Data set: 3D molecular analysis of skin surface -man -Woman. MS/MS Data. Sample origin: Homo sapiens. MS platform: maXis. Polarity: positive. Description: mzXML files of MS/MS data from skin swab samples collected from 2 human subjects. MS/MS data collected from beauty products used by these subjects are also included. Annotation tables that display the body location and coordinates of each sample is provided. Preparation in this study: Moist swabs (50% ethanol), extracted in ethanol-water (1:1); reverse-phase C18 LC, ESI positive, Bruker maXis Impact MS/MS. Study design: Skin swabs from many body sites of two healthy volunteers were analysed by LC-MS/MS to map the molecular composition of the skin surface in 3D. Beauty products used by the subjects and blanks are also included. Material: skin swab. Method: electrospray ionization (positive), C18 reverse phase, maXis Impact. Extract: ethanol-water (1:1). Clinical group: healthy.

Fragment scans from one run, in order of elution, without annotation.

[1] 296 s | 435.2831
Product m/z,rel_int
433.258,100
433.229,58
257.151,36
325.208,36
405.226,35
251.130,32
399.239,30
309.178,30
256.227,29
195.094,28
203.965,27
344.061,27
375.081,27
153.116,27
162.074,27
193.117,25
347.669,25
363.182,25
227.121,24
402.307,24
171.115,22
403.321,22

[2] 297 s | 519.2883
Product m/z,rel_int
517.278,100
517.318,63
447.726,60
113.097,59
218.124,59
332.009,57
251.127,56
487.257,56
133.087,49
501.237,46
265.085,45
370.190,45
464.325,45
464.364,45
499.337,45
503.244,45
236.967,44
331.193,44
361.206,44
205.209,43
339.176,43
312.666,42

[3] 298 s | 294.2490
Product m/z,rel_int
160.131,100
275.196,43
142.120,37
183.106,29
195.177,24
279.236,24
249.075,23
143.088,23
159.113,22
207.144,20
141.074,19
257.193,19
161.131,19
181.156,18
216.777,18
235.129,18
255.265,18
292.276,18
132.911,18
98.108,18
178.094,18
277.187,17

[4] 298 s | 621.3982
Product m/z,rel_int
619.377,100
619.312,75
613.175,68
243.143,60
592.298,59
615.656,53
203.074,50
177.113,49
124.082,46
177.092,46
479.255,46
566.583,46
323.130,44
428.260,44
561.310,44
563.197,44
577.460,44
590.164,43
601.378,43
614.195,43
505.247,42
307.114,41

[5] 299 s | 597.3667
Product m/z,rel_int
595.316,100
597.364,96
155.105,67
294.843,67
553.242,67
269.147,62
581.334,57
459.252,53
227.130,52
368.256,52
595.345,52
133.087,51
326.685,51
528.409,51
280.269,49
502.325,49
137.042,48
124.078,47
583.313,45
177.110,44
244.258,43
284.154,43

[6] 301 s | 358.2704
Product m/z,rel_int
356.281,100
341.236,60
295.195,43
254.246,43
306.151,40
113.067,38
186.129,36
323.258,36
299.167,34
318.176,34
319.181,33
155.050,32
135.067,31
195.082,31
265.143,31
298.944,31
252.054,30
183.181,28
342.265,28
159.075,28
320.220,28
241.983,27

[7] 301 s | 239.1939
Product m/z,rel_int
237.149,100
184.041,27
196.095,21
198.965,21
129.079,20
220.100,20
105.067,18
121.011,18
204.141,18
222.870,18
191.001,17
153.091,16
189.982,16
204.116,10
220.233,9
193.081,8
153.185,6

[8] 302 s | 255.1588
Product m/z,rel_int
209.117,100
227.127,58
194.982,37
253.139,37
134.997,37
130.084,36
164.115,34
210.116,34
228.135,33
181.116,32
121.101,31
142.955,31
172.955,31
208.802,31
163.113,30
232.973,30
191.106,29
217.120,28
159.118,26
175.137,25
90.878,24
95.097,24

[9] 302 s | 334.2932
Product m/z,rel_int
334.294,100
316.280,38
317.287,28
317.312,21
315.153,20
88.073,18
332.311,18
298.276,16
193.122,16
242.017,16
269.258,16
296.260,15
107.084,15
115.953,15
204.238,15
242.243,15
161.022,14
184.141,14
289.151,14
301.206,14
102.054,13
277.146,13

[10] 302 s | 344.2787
Product m/z,rel_int
344.277,100
193.125,38
265.253,35
336.162,35
287.205,34
300.157,34
286.214,33
256.105,32
325.280,30
163.109,29
283.163,29
290.190,28
327.217,28
259.102,28
285.215,26
163.086,26
250.940,26
293.250,26
322.665,25
109.095,25
241.043,24
191.037,23

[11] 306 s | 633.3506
Product m/z,rel_int
633.359,100
227.123,94
478.575,61
631.369,60
301.144,55
437.118,55
107.047,53
385.204,53
339.275,52
527.568,48
544.277,48
265.130,44
568.983,44
331.186,43
447.249,43
620.945,43
625.869,43
631.828,42
501.313,41
137.133,41
247.087,41
241.182,40

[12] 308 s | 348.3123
Product m/z,rel_int
330.295,100
181.907,69
125.095,68
131.086,61
271.775,61
105.069,57
235.089,57
193.997,55
331.164,55
346.308,53
312.286,52
285.023,51
346.213,49
270.075,48
272.051,48
330.338,47
129.992,46
160.126,46
235.789,46
121.097,43
331.237,43
239.015,41

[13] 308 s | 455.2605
Product m/z,rel_int
455.257,100
453.256,40
154.095,24
407.155,24
345.191,22
378.183,22
452.099,22
84.089,20
345.106,20
397.261,20
417.183,20
173.073,20
247.998,20
439.279,20
295.155,18
453.210,18
394.893,18
397.198,18
393.242,17
401.457,17
453.111,17
109.066,17

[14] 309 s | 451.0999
Product m/z,rel_int
451.098,100
449.275,40
449.251,35
449.395,33
395.261,30
119.055,29
289.134,28
306.215,28
145.102,28
261.044,27
420.124,25
191.112,25
315.972,24
173.144,23
208.064,23
279.164,23
393.305,23
432.127,23
265.069,22
275.126,22
185.101,21
209.116,21

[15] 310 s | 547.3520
Product m/z,rel_int
545.364,100
295.175,69
381.212,69
317.187,63
196.154,61
295.962,60
299.299,60
352.297,60
487.261,59
545.821,59
162.102,56
387.008,56
450.247,56
331.103,55
357.170,55
259.839,54
279.207,54
387.145,54
431.288,53
544.975,53
175.100,52
211.101,52

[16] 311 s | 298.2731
Product m/z,rel_int
280.260,100
257.245,68
175.134,57
168.075,53
151.108,51
92.130,50
222.042,50
258.084,45
250.254,42
281.270,42
145.993,41
161.100,41
276.123,41
242.042,40
277.017,40
241.173,39
259.252,39
279.223,39
278.101,38
279.181,36
129.965,35
240.238,35

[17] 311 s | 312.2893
Product m/z,rel_int
294.294,100
310.138,98
223.042,89
107.065,83
138.086,83
145.102,83
293.212,83
153.126,79
278.217,79
293.086,79
309.892,79
233.223,77
279.244,75
169.878,72
193.989,72
221.031,68
137.049,66
199.106,66
287.029,66
254.240,64
261.185,62
155.105,57

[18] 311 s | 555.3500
Product m/z,rel_int
553.295,100
553.335,90
536.329,89
227.169,68
555.350,67
233.141,55
546.797,55
537.350,53
334.170,52
479.220,51
225.104,48
539.366,48
209.116,47
539.326,47
528.785,46
326.207,45
470.206,45
271.120,44
153.022,43
293.226,43
401.230,41
537.285,41

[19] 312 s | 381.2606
Product m/z,rel_int
381.259,100
379.234,27
305.171,16
343.260,16
213.089,14
317.251,14
93.040,13
300.140,13
303.133,13
322.923,13
148.124,13
219.210,13
378.748,13
319.232,12
379.167,12
195.097,12
355.941,11
224.937,10
266.071,10
311.036,10
361.300,10
111.054,10

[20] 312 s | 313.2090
Product m/z,rel_int
261.220,100
113.142,96
127.077,95
251.149,95
80.904,93
171.097,93
256.264,89
176.922,82
276.153,80
239.042,78
279.234,76
295.189,73
311.217,71
161.040,69
221.032,67
295.228,67
209.085,64
311.190,64
227.055,62
293.209,58
277.222,55
311.162,53

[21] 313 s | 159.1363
Product m/z,rel_int
157.091,100
123.878,84
104.052,82
146.083,79
138.058,63
77.096,53
133.060,39
144.090,19

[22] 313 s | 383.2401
Product m/z,rel_int
383.239,100
381.263,56
366.144,15
171.107,13
109.060,13
199.095,12
340.949,11
183.103,11
324.990,11
337.152,10
267.218,10
279.164,10
295.275,10
225.122,10
381.344,10
323.180,9
314.206,9
381.226,8
191.021,8
314.168,8
331.135,8
155.087,8

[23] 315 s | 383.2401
Product m/z,rel_int
383.240,100
381.261,27
288.925,11
329.248,10
265.108,10
226.216,10
366.167,10
183.985,9
79.913,9
367.260,9
329.111,8
181.124,8
223.135,8
280.210,8
329.208,8
281.247,8
273.123,7
294.181,7
250.257,7
251.118,7
368.241,6
267.987,6

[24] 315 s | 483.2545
Product m/z,rel_int
483.254,100
301.186,20
171.105,18
252.716,18
481.278,18
346.250,17
139.119,15
132.991,14
233.153,14
473.756,14
228.166,13
445.245,13
336.189,12
368.035,12
239.129,12
295.193,12
429.262,11
149.021,11
295.145,11
123.120,11
362.982,11
419.296,11

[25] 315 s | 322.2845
Product m/z,rel_int
322.287,100
160.137,42
320.307,40
248.087,38
284.265,36
131.089,35
282.242,33
311.177,33
287.215,31
130.997,30
221.118,29
254.256,29
228.972,29
274.100,29
233.083,26
275.142,25
261.118,25
320.229,25
283.243,24
263.157,21
320.097,18
279.181,14

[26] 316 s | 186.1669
Product m/z,rel_int
186.166,100
179.084,24
137.131,20
146.995,20
176.008,19
91.991,18
163.937,18
128.105,17
164.981,16
184.107,15
123.091,8

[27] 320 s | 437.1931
Product m/z,rel_int
437.192,100
435.278,12
310.187,7
323.674,6
241.102,6
94.043,6
352.155,6
178.198,6
326.833,6
275.192,5
402.243,5
382.732,5
413.651,5
143.877,5
184.095,5
389.234,5
207.138,5
315.064,5
434.278,5
229.090,5
308.926,5
379.219,5

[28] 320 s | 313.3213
Product m/z,rel_int
313.324,100
268.260,31
275.194,22
195.135,15
175.024,15
259.176,15
106.083,14
269.272,14
274.937,13
271.267,13
279.227,12
199.142,11
281.180,11
190.966,11
223.042,11
208.142,11
295.189,11
170.964,11
257.148,11
311.204,11
265.759,10
311.159,10

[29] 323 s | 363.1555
Product m/z,rel_int
363.156,100
344.316,64
306.115,58
361.287,50
185.118,49
105.067,46
123.043,46
181.022,45
345.351,45
135.002,44
309.287,43
190.161,42
262.215,41
230.740,40
326.308,40
340.695,39
287.205,38
331.005,36
142.083,35
95.084,33
267.241,33
281.203,33

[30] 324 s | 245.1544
Product m/z,rel_int
211.003,100
159.958,96
198.985,88
113.960,84
135.002,84
160.081,79
207.167,68
124.997,61
147.140,55
167.029,54
205.053,52

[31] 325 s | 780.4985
Product m/z,rel_int
437.192,100
438.197,34
439.186,28
133.085,26
354.224,25
502.964,23
678.825,23
720.080,23
362.323,23
392.087,23
496.269,23
525.245,23
683.333,23
375.097,22
734.441,22
563.368,22
379.186,21
435.959,21
349.211,20
401.159,20
737.211,20
371.345,20

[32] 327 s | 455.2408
Product m/z,rel_int
455.241,100
130.063,21
109.097,18
337.935,16
181.062,15
144.135,15
290.181,15
202.099,14
334.982,14
453.243,13
147.113,13
453.314,13
424.332,13
297.220,12
411.900,12
453.170,12
147.084,11
322.172,11
419.871,11
229.153,10
415.243,10
235.789,9

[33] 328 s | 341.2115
Product m/z,rel_int
308.296,100
341.211,37
339.250,34
216.962,24
135.000,21
278.277,20
155.134,19
266.282,19
119.090,17
120.078,17
291.273,17
123.115,17
285.175,17
202.049,16
247.876,16
322.783,16
253.957,15
283.185,15
326.300,15
339.107,15
209.111,15
225.223,15

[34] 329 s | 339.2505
Product m/z,rel_int
339.247,100
337.238,61
146.118,35
237.878,34
298.123,32
212.178,31
302.290,30
151.003,30
253.133,30
201.783,27
337.108,27
293.127,26
115.072,25
316.181,24
228.067,23
335.189,23
109.097,22
225.137,19
308.294,18
239.058,10
337.163,7
154.869,3

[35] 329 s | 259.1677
Product m/z,rel_int
259.169,100
146.118,39
75.046,33
181.923,31
257.254,27
241.220,25
257.142,25
242.092,22
223.203,21
223.039,13

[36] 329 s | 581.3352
Product m/z,rel_int
581.336,100
578.337,72
337.105,71
470.655,65
432.442,62
579.347,62
579.336,59
465.793,58
561.880,56
271.123,55
539.308,55
542.302,53
323.184,49
526.979,49
243.127,48
283.155,48
283.191,48
382.261,46
328.205,45
365.245,45
395.198,44
397.083,44

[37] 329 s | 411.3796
Product m/z,rel_int
409.221,100
373.215,38
350.089,38
396.267,38
280.203,36
351.155,35
376.324,35
191.175,34
366.216,34
101.907,33
348.337,33
236.119,32
391.283,32
312.227,31
265.234,31
375.213,31
190.048,30
255.088,30
378.311,29
231.088,27
233.271,27
395.299,27

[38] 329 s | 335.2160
Product m/z,rel_int
333.322,100
335.215,73
250.317,41
274.082,40
333.195,39
333.154,39
276.080,33
206.208,31
273.303,29
260.147,28
287.141,28
313.142,27
259.147,26
263.245,26
137.059,23
237.028,23
279.081,22
273.149,21
175.970,21
243.236,21
275.162,20
261.085,19

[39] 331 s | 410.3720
Product m/z,rel_int
408.246,100
373.153,81
337.109,78
149.058,77
363.115,75
349.170,74
225.146,71
283.145,71
233.098,70
361.070,68
151.035,67
207.067,67
379.167,67
243.010,64
229.084,62
286.063,62
394.269,62
407.236,62
208.168,61
355.270,61
395.257,61
300.006,59

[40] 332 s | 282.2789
Product m/z,rel_int
282.277,100
264.272,14
253.282,10
275.172,9
252.287,7
242.160,7
265.260,7
271.044,7
276.329,7
278.732,6
193.167,6
109.106,6
132.989,6
260.170,6
169.010,6
171.102,6
223.034,6
211.880,5
252.966,5
263.199,5
267.026,5
169.034,5

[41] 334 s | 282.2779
Product m/z,rel_int
282.275,100
266.283,41
239.156,31
252.253,24
245.189,23
180.142,23
160.119,22
220.210,22
253.282,22
221.029,20
265.260,20
235.205,19
223.135,18
177.166,18
245.226,18
218.895,17
262.186,16
263.199,16
193.158,16
207.944,16
243.137,14
221.932,14

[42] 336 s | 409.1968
Product m/z,rel_int
409.194,100
407.247,17
121.101,16
344.113,12
109.064,11
407.202,10
151.027,10
392.256,9
369.200,9
150.141,9
210.119,8
332.165,8
314.305,8
391.216,8
355.213,7
111.060,7
348.137,7
109.101,7
389.270,7
366.170,6
121.968,6
281.173,6

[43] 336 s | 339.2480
Product m/z,rel_int
337.103,100
339.252,65
337.240,44
323.120,19
81.063,17
207.132,15
281.171,14
181.086,14
337.182,13
291.161,12
177.121,12
322.308,12
317.187,11
246.253,11
305.108,11
316.135,11
285.212,10
311.373,10
257.094,9
299.166,9
337.025,9
337.280,7

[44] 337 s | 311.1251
Product m/z,rel_int
311.126,100
142.942,73
296.290,38
165.999,36
114.955,32
253.140,30
123.116,27
224.138,26
223.206,25
295.182,25
195.105,24
293.213,23
309.199,23
286.110,23
225.161,22
161.090,21
250.998,21
186.034,20
194.064,19
143.067,18
154.093,18
169.083,18

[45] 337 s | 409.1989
Product m/z,rel_int
407.202,100
407.238,97
407.276,96
175.032,80
398.036,72
261.214,71
257.155,69
328.656,64
330.275,64
121.103,61
393.199,60
293.213,59
386.135,57
278.174,56
327.222,55
172.038,53
265.143,52
249.147,49
347.251,49
324.222,47
167.791,45
223.126,44

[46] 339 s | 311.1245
Product m/z,rel_int
311.126,100
295.234,28
95.088,27
159.124,27
296.302,22
127.010,22
304.706,22
131.004,21
135.042,20
309.119,19
119.088,19
277.210,19
309.227,19
142.943,18
249.107,18
257.813,18
293.230,18
234.831,17
249.223,17
193.117,16
221.031,16
155.142,15

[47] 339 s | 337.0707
Product m/z,rel_int
335.218,100
335.168,75
327.326,73
299.162,64
130.998,63
321.202,63
193.087,58
321.262,58
319.293,56
317.184,54
193.059,51
185.115,48
280.963,47
279.181,44
282.085,44
210.044,43
240.102,43
248.946,40
303.200,38
319.225,38
317.159,36
331.810,35

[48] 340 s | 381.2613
Product m/z,rel_int
381.259,100
379.245,56
257.784,47
195.141,40
251.133,38
362.141,38
213.968,38
273.123,38
176.082,35
320.190,35
363.218,35
211.996,33
150.131,32
254.151,32
267.078,32
324.282,31
110.072,30
192.104,29
379.202,28
287.172,28
378.338,26
138.140,25

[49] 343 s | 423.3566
Product m/z,rel_int
320.287,100
311.187,68
239.156,64
342.200,64
387.208,64
364.105,61
95.084,54
317.177,54
365.204,54
210.128,53
271.927,53
407.080,53
292.753,51
295.199,51
361.361,51
279.920,50
195.055,49
337.222,49
168.137,48
175.135,48
308.021,46
333.069,46

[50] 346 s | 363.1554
Product m/z,rel_int
363.157,100
361.231,66
244.137,31
209.142,29
200.761,28
232.067,28
250.793,28
174.109,26
101.055,26
231.146,25
253.232,25
263.086,24
347.225,23
361.200,23
139.996,22
162.985,22
303.189,22
315.393,22
361.161,21
344.283,21
192.233,20
303.220,20

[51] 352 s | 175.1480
Product m/z,rel_int
173.078,100
115.036,99
175.144,86
105.069,67
119.081,67
129.115,61
158.115,57
120.100,55
76.916,54
109.097,53
147.115,51
131.004,48
161.108,46
133.106,43
120.083,35
158.203,15

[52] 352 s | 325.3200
Product m/z,rel_int
325.320,100
141.102,21
323.207,12
281.292,12
283.162,12
260.105,11
95.092,9
261.214,9
179.915,9
224.221,8
281.253,8
235.089,8
96.913,8
239.224,8
155.124,8
129.102,8
183.143,8
265.162,8
125.107,7
178.900,7
195.184,7
274.172,7

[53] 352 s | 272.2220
Product m/z,rel_int
255.195,100
272.218,66
264.168,30
251.142,29
213.136,27
103.057,26
252.216,25
257.202,24
120.959,24
235.205,22
181.858,22
270.232,22
227.136,21
167.062,21
209.162,21
270.321,21
115.040,20
139.965,20
191.139,20
135.115,18
147.108,17
173.131,17

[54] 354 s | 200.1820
Product m/z,rel_int
200.181,100
180.856,37
158.963,35
181.155,29
142.121,29
178.097,29
163.145,28
148.054,24
147.113,22
156.972,20
143.105,20
109.099,17
198.102,15
128.112,10

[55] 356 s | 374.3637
Product m/z,rel_int
374.360,100
247.181,11
315.156,10
356.347,10
318.152,10
102.090,9
253.210,9
125.900,8
335.165,8
283.279,8
372.373,8
92.058,8
312.321,8
255.228,7
317.145,7
336.169,7
358.224,7
372.327,7
282.272,7
366.193,7
115.051,7
258.142,7

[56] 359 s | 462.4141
Product m/z,rel_int
462.413,100
135.113,16
261.153,15
282.162,15
144.090,13
213.092,13
291.195,13
400.274,13
403.250,13
235.130,12
371.163,12
376.177,12
445.241,12
245.149,12
393.278,12
447.259,12
313.995,12
460.381,11
423.185,11
343.187,10
253.206,10
380.043,10

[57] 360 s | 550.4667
Product m/z,rel_int
550.467,100
547.352,32
183.125,29
268.302,26
453.361,22
165.088,20
505.323,20
371.191,19
133.090,18
512.371,18
388.960,18
527.989,17
547.281,17
163.074,16
164.978,16
227.122,16
114.088,16
277.182,16
405.258,16
248.193,15
275.145,15
433.249,15

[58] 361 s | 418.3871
Product m/z,rel_int
418.386,100
110.068,22
142.931,20
392.189,19
122.102,18
152.988,17
313.325,17
103.057,16
105.063,16
377.146,16
132.098,15
308.178,14
268.299,14
308.115,14
416.367,14
354.171,13
416.424,13
375.170,12
296.212,12
358.152,12
186.914,11
416.318,11

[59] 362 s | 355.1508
Product m/z,rel_int
355.154,100
353.302,61
293.215,43
313.181,41
338.341,31
171.013,29
269.255,29
296.291,28
353.276,25
315.166,25
253.156,24
353.340,23
183.138,23
314.188,23
331.200,23
286.154,22
353.224,22
153.020,21
312.090,21
333.159,21
261.179,21
353.194,21

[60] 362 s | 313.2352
Product m/z,rel_int
313.235,100
311.194,50
269.121,14
123.087,14
297.182,13
171.102,13
277.209,12
135.046,11
153.052,11
222.882,10
117.055,10
185.023,10
258.135,10
298.315,10
221.038,10
298.281,10
149.880,10
127.026,9
160.918,9
272.153,8
301.130,8
139.110,7

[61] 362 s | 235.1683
Product m/z,rel_int
145.001,100
197.120,100
177.009,89
201.124,87
92.069,84
219.213,82
179.102,75
233.150,75
163.977,74
95.080,72
214.096,69
147.118,66
151.113,57
119.967,51
164.980,51
134.118,43
192.100,43
102.092,39
233.186,34

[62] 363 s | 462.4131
Product m/z,rel_int
462.408,100
460.397,24
357.153,24
452.260,24
441.243,24
214.101,22
310.208,21
254.999,21
327.178,21
395.059,21
190.035,20
460.388,19
429.294,18
201.122,17
423.324,17
451.744,17
185.063,16
223.114,16
233.150,16
313.325,16
372.193,16
346.191,16

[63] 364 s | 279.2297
Product m/z,rel_int
123.122,100
161.133,98
193.158,97
102.018,88
221.118,86
119.086,85
163.972,76
237.172,74
127.111,69
163.109,69
178.998,69
277.179,69
136.084,67
108.087,62
131.088,62
137.150,60
173.131,57
164.146,53
253.168,53
167.106,52
209.154,43
109.987,31
